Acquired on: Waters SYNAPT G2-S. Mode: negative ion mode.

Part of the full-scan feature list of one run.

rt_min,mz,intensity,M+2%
2.87,253.051,6.7e3,-
2.87,353.101,6.4e3,-
2.88,345.156,1.7e4,-
2.88,549.162,7.6e3,-
2.90,401.182,2.8e4,-
2.90,297.098,1.1e4,-
2.90,171.102,4.9e3,-
2.92,184.098,1.1e6,-
2.92,242.140,4.8e4,-
2.92,303.182,4.7e4,-
2.92,172.098,3.9e4,-
2.92,403.198,3.5e4,3
2.92,140.108,1.8e4,-
2.94,430.209,3.2e4,-
2.94,175.025,1.6e4,-
2.94,913.147,8.3e3,-
2.94,113.024,7.1e3,-
2.96,445.079,3.0e5,3
2.96,269.046,1.5e5,2
2.96,891.165,8.4e4,10
2.96,877.185,1.4e4,-
2.96,364.181,8.4e3,7
2.96,543.047,5.3e3,-
2.96,477.104,5.2e3,-
2.96,346.097,5.0e3,-
2.98,253.051,8.0e4,-
2.98,165.055,2.2e4,-
2.98,947.191,9.7e3,-
2.98,147.045,9.5e3,-
2.98,240.124,8.6e3,-
2.98,475.089,7.5e3,-
2.98,467.060,6.9e3,-
3.00,361.151,6.8e3,-
3.00,228.124,5.2e3,-
3.02,217.108,5.6e4,-
3.02,345.156,1.5e4,3
3.03,245.093,7.2e3,-
3.05,164.035,7.7e3,-
3.07,219.124,2.1e4,-
3.07,595.167,5.6e3,-
3.08,447.094,2.3e5,3
3.08,349.151,1.0e5,2
3.08,271.061,4.2e4,-
3.08,320.117,1.0e4,-
3.08,175.025,1.0e4,-
3.08,228.124,6.6e3,-
3.08,371.133,4.9e3,-
3.10,172.098,3.2e5,1
3.10,367.185,1.9e4,2
3.10,128.108,8.3e3,-
3.10,222.077,6.1e3,-
3.10,503.085,5.4e3,-
3.16,278.107,1.2e4,-
3.16,201.113,9.5e3,-
3.20,175.097,9.5e3,-
3.22,244.119,1.0e4,-
3.22,347.135,9.1e3,-
3.22,361.151,8.9e3,-
3.23,204.066,6.4e4,1
3.23,281.114,6.0e4,2
3.23,242.140,1.5e4,-
3.23,187.007,1.1e4,7
3.23,158.061,4.9e3,-
3.25,237.124,5.4e3,-
3.27,445.078,2.8e4,5
3.27,477.177,2.1e4,-
3.27,383.171,2.0e4,-
3.27,269.046,1.1e4,-
3.27,345.119,7.8e3,-
3.28,385.187,7.8e3,-
3.35,265.120,3.3e4,-
3.35,322.097,5.3e3,-
3.36,361.151,1.8e4,-
3.38,477.178,6.4e4,4
3.38,121.029,1.0e4,-
3.38,575.146,4.8e3,-
3.40,206.082,2.2e5,1
3.40,295.083,1.0e4,-
3.40,162.092,8.3e3,-
3.40,435.155,6.6e3,-
3.40,381.014,5.9e3,-
3.42,385.188,1.8e4,-
3.42,399.166,6.0e3,-
3.43,433.209,4.9e3,-
3.48,325.141,3.6e4,-
3.48,266.140,9.4e3,-
3.51,387.203,2.7e5,2
3.51,449.110,4.0e4,-
3.51,273.077,1.8e4,-
3.51,547.078,1.6e4,-
3.51,775.415,1.2e4,11
3.51,507.153,6.9e3,-
3.53,445.079,7.0e3,-
3.56,277.129,5.3e3,-
3.58,447.094,1.5e4,-
3.62,268.065,1.2e4,5
3.62,593.189,6.1e3,-
3.63,144.045,3.3e4,-
3.63,325.093,7.1e3,-
3.63,306.138,7.0e3,4
